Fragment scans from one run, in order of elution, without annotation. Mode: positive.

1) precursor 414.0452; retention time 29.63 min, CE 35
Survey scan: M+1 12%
      mass norm. int.
---------------------
  215.1062          3
  216.2373          4
  236.2292         15
  293.8863         15
  301.2712          4
  324.0879        100
  359.3572          7
  372.4036          7
  378.3320          6
  395.7931         44
  404.9165         16
  405.6852          4

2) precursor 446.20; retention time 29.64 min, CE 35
      mass norm. int.
---------------------
  266.1784          3
  410.3023          6
  428.3091        100

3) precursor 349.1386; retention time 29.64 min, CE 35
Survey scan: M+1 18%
      mass norm. int.
---------------------
  144.9897          3
  217.0320         16
  331.1864        100

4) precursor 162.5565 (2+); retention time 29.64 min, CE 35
      mass norm. int.
---------------------
   90.9188          3
  106.9396          5
  114.8954          6
  116.8514         53
  134.9738          8
  144.9978        100

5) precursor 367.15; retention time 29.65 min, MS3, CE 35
      mass norm. int.
---------------------
  218.1968          5
  246.8730          4
  277.0987          7
  301.1164         10
  307.1746          7
  330.8362         11
  337.1217         15
  349.1017        100

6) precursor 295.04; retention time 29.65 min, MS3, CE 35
      mass norm. int.
---------------------
  258.9660          9
  265.0929         30
  273.1078         11
  277.0519        100

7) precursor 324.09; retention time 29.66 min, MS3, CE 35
      mass norm. int.
---------------------
  215.7484         15
  227.8467          7
  234.0492         34
  240.0445          6
  257.5443         18
  258.1616         13
  269.8574         15
  287.0673          4
  287.9547        100
  305.9483         49

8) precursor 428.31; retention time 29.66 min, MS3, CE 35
      mass norm. int.
---------------------
  232.2386          4
  248.1267         24
  250.1224          7
  266.1649        100
  410.1846         31

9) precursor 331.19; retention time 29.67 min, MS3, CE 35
      mass norm. int.
---------------------
  181.6427         52
  184.0567         64
  194.9162         47
  197.2120         18
  205.0219         23
  212.9762         29
  225.0544         51
  229.2739         33
  240.2380         40
  241.2620         20
  242.2328         33
  244.2031         26
  249.1462         17
  257.2190         82
  258.1688         76
  266.8091         23
  267.4123         35
  269.2845         24
  283.5215         19
  285.1579        100
  286.3689         33
  313.1137         74

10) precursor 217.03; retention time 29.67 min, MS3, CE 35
      mass norm. int.
---------------------
  143.9859         56
  144.9711        100
  170.8327          5
  173.0966         24

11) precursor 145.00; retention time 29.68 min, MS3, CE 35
      mass norm. int.
---------------------
   82.9106         40
   98.8075         21
  126.9667        100

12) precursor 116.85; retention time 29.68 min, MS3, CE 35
      mass norm. int.
---------------------
   68.9001         71
   70.9713         36
   98.9875        100

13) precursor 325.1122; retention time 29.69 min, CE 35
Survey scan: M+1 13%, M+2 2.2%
      mass norm. int.
---------------------
  145.9564          4
  162.8760          9
  163.8591          4
  193.8038          3
  211.1150          6
  213.1652          5
  230.0010          4
  236.0427          6
  248.1681          6
  254.1138         11
  259.7347         10
  268.2794          5
  269.1892         22
  270.1693          4
  271.9929         21
  289.8534        100
  308.2012         35
  317.1147          3

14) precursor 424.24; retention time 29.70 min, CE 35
      mass norm. int.
---------------------
  262.2662         30
  263.3107          5
  304.2663        100
  305.3134         11
  346.3686          4
  370.3853          8
  376.3012          4
  406.3212         80
  407.3237         13

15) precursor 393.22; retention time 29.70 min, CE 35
      mass norm. int.
---------------------
  231.2426          4
  309.1514         32
  357.2086         59
  375.1753        100

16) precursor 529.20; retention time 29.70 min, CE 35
      mass norm. int.
---------------------
  205.0386          3
  229.0998          5
  349.1730         11
  367.1267         11
  493.2990         18
  511.2266        100

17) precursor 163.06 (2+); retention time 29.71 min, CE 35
      mass norm. int.
---------------------
   96.9823          4
  102.9664          7
  114.6986          5
  116.9761         69
  126.7700          9
  144.9913        100

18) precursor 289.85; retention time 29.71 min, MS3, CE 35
      mass norm. int.
---------------------
  168.8153         44
  170.7456        100
  272.2472         71

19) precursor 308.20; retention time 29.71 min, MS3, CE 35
      mass norm. int.
---------------------
  100.0643          7
  148.0127          5
  159.1530          7
  163.7761         10
  189.0436          5
  198.7957          8
  199.9471         14
  210.1206          8
  216.2840         10
  221.1011         16
  225.9962         11
  230.1259          8
  236.1069          8
  244.1544         10
  254.3931         10
  262.1292          6
  263.3268          8
  271.9879         13
  278.3090          8
  279.9154          5
  290.1487        100
  291.2891          4

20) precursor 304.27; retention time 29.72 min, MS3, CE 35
      mass norm. int.
---------------------
  150.7929          5
  176.1845          4
  190.1571         27
  191.0002          3
  203.2116          7
  217.3568         12
  246.4611          4
  276.3107        100
  286.0820          6

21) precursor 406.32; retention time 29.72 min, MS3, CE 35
      mass norm. int.
---------------------
  190.0968          6
  198.3283          4
  203.3911          5
  219.1468          4
  262.3044        100
  263.2755          8
  275.2154          5
  304.3853          4
  342.3881          3
  346.3624         12
  348.5184          4
  358.4348          3
  370.2726         31
  376.4593         95
  377.3281         12
  388.4057         14
  389.5020          3

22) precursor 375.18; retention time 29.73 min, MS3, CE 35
      mass norm. int.
---------------------
  231.1494          7
  309.1659         64
  339.3434          8
  357.2899        100

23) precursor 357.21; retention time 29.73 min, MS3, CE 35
      mass norm. int.
---------------------
  309.2681         26
  311.2247          6
  339.1068        100

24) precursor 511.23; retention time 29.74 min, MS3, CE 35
      mass norm. int.
---------------------
  202.0147          5
  205.3798          7
  229.2433         35
  257.7875          5
  267.2289          8
  276.2309          4
  298.2920          4
  303.3386          5
  331.2364         14
  332.2220         29
  346.3681          5
  349.2581        100
  415.4921          4
  433.1365          3
  438.2131          6
  445.2275          3
  448.4443          4
  458.3887          5
  465.2476          6
  474.9833         17
  493.4152         49
  494.1495         21

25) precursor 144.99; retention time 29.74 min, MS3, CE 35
      mass norm. int.
---------------------
   80.9934          4
   84.9983         14
   97.0857          5
   99.1502         29
  109.0920         11
  122.0699          5
  127.0278        100

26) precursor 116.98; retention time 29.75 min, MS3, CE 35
      mass norm. int.
---------------------
   68.9804         16
   70.6412         14
   72.8707          6
   98.7613        100

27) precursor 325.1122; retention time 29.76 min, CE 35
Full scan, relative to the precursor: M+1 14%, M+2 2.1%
      mass norm. int.
---------------------
  144.8575          5
  162.8248         11
  253.2051          5
  258.2638          3
  258.9339          9
  268.2023         22
  269.1712         12
  271.0097         18
  288.8065        100
  307.0883         15

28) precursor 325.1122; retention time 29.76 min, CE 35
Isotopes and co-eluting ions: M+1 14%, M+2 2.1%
      mass norm. int.
---------------------
  162.8405         10
  164.0161          6
  183.0717          4
  195.9675          4
  203.9035          4
  211.0819          8
  229.0993          5
  254.0793          5
  259.7886         11
  269.2567         28
  270.3156         10
  272.0022         26
  289.7964        100
  308.1010         21
  317.3097          6

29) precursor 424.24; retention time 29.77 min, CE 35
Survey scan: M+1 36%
      mass norm. int.
---------------------
  262.2859         39
  263.2220          5
  304.2152         82
  305.3194          6
  370.3997          5
  376.2859          6
  406.3819        100
  407.4449         12

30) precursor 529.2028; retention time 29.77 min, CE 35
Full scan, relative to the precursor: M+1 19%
      mass norm. int.
---------------------
  229.1250          6
  349.2755         20
  367.1719          7
  493.2715         10
  511.3157        100

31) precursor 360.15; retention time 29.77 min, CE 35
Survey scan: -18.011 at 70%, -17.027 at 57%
      mass norm. int.
---------------------
  162.8549          4
  182.0396          8
  198.0155          5
  269.7596         11
  270.7164          4
  279.1420          4
  288.7878         14
  296.1325          7
  307.2021          5
  309.3806          3
  314.2786         22
  316.1376          3
  323.1200          6
  325.1188        100
  332.2657         14
  338.7526          5
  342.0853         89
  342.7518          4
  351.2496         13

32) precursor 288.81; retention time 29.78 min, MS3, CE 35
      mass norm. int.
---------------------
  110.9106         26
  126.8836         11
  139.0185         24
  152.9860         12
  161.1745          9
  163.0061          7
  186.8815         48
  194.9455         12
  199.0538         15
  224.8945         13
  229.1534         34
  240.8452         16
  241.4682          8
  244.8539         11
  252.9157         61
  259.1314         25
  260.5463         16
  261.1576         21
  271.1014        100

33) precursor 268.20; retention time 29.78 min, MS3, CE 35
      mass norm. int.
---------------------
  212.1863        100
  213.1948          7

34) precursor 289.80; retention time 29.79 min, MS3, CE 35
      mass norm. int.
---------------------
  272.2157        100

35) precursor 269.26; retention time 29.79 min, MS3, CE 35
      mass norm. int.
---------------------
  212.1631         27
  213.1344        100
  226.8769          9
  241.2857         11

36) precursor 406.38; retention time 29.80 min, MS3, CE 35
      mass norm. int.
---------------------
  244.3346          5
  262.2376        100
  263.2560         20
  300.3030          3
  342.3552          3
  346.4061         10
  347.4198          3
  360.2998          5
  370.3003         19
  376.3430         72
  377.3982         12
  378.2390         12
  381.5245          3
  388.2131          6
  389.3165          4

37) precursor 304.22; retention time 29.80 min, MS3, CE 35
      mass norm. int.
---------------------
  190.0997         27
  203.1526          5
  217.1212          8
  246.4792          6
  276.3529        100
  277.3035          6
  286.1625          4

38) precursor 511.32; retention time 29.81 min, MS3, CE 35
      mass norm. int.
---------------------
  229.0497         37
  276.3019          4
  296.1503          5
  301.3043          4
  313.1710          5
  331.1890          6
  332.3351         11
  349.2418        100
  373.3041          3
  391.3763         19
  438.5231          5
  444.7122          4
  456.9254          5
  475.2113          3
  493.3301         51
  494.3273         14

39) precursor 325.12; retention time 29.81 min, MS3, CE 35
      mass norm. int.
---------------------
  162.7693         55
  248.0413         92
  252.9001         18
  289.0880         60
  306.9586        100

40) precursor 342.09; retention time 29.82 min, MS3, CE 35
      mass norm. int.
---------------------
  133.9732         14
  135.8352         35
  144.8887         28
  162.2857          7
  164.7031          8
  180.2088         37
  197.0908         20
  198.1389          8
  207.7834         22
  222.3506         32
  252.1030         19
  270.2177        100
  288.9517         27
  293.4127          8
  296.3596         15
  311.9716         13
  314.2211         25
  324.3103         79
  324.9908         18

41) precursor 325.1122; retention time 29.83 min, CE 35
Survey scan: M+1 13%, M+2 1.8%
      mass norm. int.
---------------------
  144.9416          6
  162.9110         11
  246.9373          3
  253.1824          5
  258.9705         11
  268.1547         28
  269.2350         18
  270.9452         24
  288.2105         11
  288.9666        100
  306.9867         15

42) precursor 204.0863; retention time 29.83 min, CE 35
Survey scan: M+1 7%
      mass norm. int.
---------------------
   95.9474         14
  113.9141         59
  126.0180         27
  138.0602         28
  143.9375         12
  145.0092          4
  150.0102          9
  156.0420         20
  168.0155        100
  186.0765         38

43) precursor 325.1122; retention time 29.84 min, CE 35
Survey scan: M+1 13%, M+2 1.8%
      mass norm. int.
---------------------
  144.9477          4
  145.8119          3
  162.8624          4
  163.8470          4
  211.1440         12
  213.0613          5
  253.2394          5
  254.0189          3
  260.0362          5
  268.1932         11
  269.2626         37
  270.2172          6
  272.2194         21
  289.9081        100
  298.3510          3
  307.9351         29
  308.7449          5

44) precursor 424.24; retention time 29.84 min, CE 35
      mass norm. int.
---------------------
  262.2056         45
  263.3109          5
  304.3410         92
  370.3259          7
  376.4622          5
  378.2741          3
  406.2863        100
  407.3243         14

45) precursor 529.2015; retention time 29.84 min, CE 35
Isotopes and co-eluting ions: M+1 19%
      mass norm. int.
---------------------
  229.2112          7
  349.2178         14
  367.2101          8
  493.3140         11
  511.1490        100

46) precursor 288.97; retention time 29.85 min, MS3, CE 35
      mass norm. int.
---------------------
  155.1139         45
  181.2257         38
  202.8957         37
  212.0314         33
  213.1054         20
  215.1982         19
  219.4240         18
  228.8069         27
  253.1080         21
  270.8832        100

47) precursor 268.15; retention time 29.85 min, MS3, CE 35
      mass norm. int.
---------------------
  212.0748        100
  252.0353          3

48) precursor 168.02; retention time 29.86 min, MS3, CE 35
      mass norm. int.
---------------------
   79.9750          5
   95.9807          4
   97.8226          8
  109.9516        100
  122.1243         10
  124.0605          9
  125.9671         96
  126.9224         18
  138.0123         53
  140.0159          7
  149.9178         68

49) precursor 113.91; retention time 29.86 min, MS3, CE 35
      mass norm. int.
---------------------
   95.9801        100

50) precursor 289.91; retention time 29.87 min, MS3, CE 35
      mass norm. int.
---------------------
  127.1200         19
  145.0420         12
  149.9712         16
  201.1515         11
  206.0537         10
  224.0399         16
  243.7967         56
  247.0693         32
  253.9820         27
  262.2018         14
  272.1999        100

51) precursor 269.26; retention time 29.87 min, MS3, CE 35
      mass norm. int.
---------------------
  212.0138         21
  213.1356        100
  213.9476          5

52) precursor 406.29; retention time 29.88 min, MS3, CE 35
      mass norm. int.
---------------------
  190.0318          6
  262.3017        100
  328.2763         10
  342.0206          5
  346.4642         12
  360.5786          3
  370.3056         33
  376.4060         75
  378.3080          8
  388.1362          3

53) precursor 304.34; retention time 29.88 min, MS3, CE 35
      mass norm. int.
---------------------
  190.2132         37
  203.1130          4
  217.1946         22
  218.3676          4
  258.3290          5
  276.3200        100
  277.3118         10
  286.2298          4

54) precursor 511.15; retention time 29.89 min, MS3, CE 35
      mass norm. int.
---------------------
  229.1602         24
  331.1844          4
  349.2133        100
  390.9931          4
  391.6063          4
  457.6584          5
  475.4415          5
  493.1393         43
  494.2326          6

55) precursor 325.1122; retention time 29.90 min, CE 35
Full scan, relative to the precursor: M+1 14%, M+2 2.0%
      mass norm. int.
---------------------
  126.9866          3
  144.9073          5
  162.8273         14
  216.9729          4
  253.0775          9
  258.2370          6
  258.9864         12
  268.1745         26
  269.1767         14
  271.0140         22
  288.1220         14
  288.9528        100
  307.1475         11

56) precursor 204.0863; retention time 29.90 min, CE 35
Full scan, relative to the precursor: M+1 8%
      mass norm. int.
---------------------
  113.9259         59
  125.9662         21
  137.9453         26
  144.0233         12
  144.9544          4
  149.9888         11
  155.9590         20
  168.0147        100
  185.9700         37

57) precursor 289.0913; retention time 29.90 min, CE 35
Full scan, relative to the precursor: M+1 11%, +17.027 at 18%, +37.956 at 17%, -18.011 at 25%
      mass norm. int.
---------------------
  108.9777          5
  126.9974         47
  145.0008          5
  158.9651          4
  163.0020          5
  187.1255          5
  189.7960          4
  193.0515          5
  199.1178          4
  200.0907         14
  207.0178          5
  208.0538         12
  210.9018          6
  223.1259         16
  225.1801          7
  228.9972          3
  234.9920          3
  241.0519          5
  242.9192         11
  253.0720         29
  270.9811        100
  280.1503         23

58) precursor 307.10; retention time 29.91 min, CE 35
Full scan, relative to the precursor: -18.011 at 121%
      mass norm. int.
---------------------
  126.8525         11
  144.9786         35
  163.0105         14
  181.0880          4
  208.9207          4
  222.8506          3
  228.8941         10
  240.9613         14
  245.1915          3
  247.2170          5
  261.2483         10
  271.2162         26
  279.2015         13
  289.1541        100
  290.0433          5

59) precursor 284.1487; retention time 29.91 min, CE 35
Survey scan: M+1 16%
      mass norm. int.
---------------------
  266.2388        100

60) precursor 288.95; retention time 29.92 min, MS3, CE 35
      mass norm. int.
---------------------
  110.9495          6
  127.0238         23
  143.0646         13
  161.0855         13
  162.9333         10
  177.1558         16
  180.8437         32
  186.9223          3
  190.9214         15
  193.1409          4
  198.9595          4
  201.9552          9
  207.1818          3
  210.9396         19
  223.2753          8
  229.4038         18
  235.1842          3
  241.5410          9
  252.9576         84
  259.1406         19
  271.0919        100

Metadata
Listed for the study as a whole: food metagenome, blank sample
Mass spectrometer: LTQ-FT (Thermo Fisher Scientific)
Sample: food: Honey; organism: food metagenome
Title: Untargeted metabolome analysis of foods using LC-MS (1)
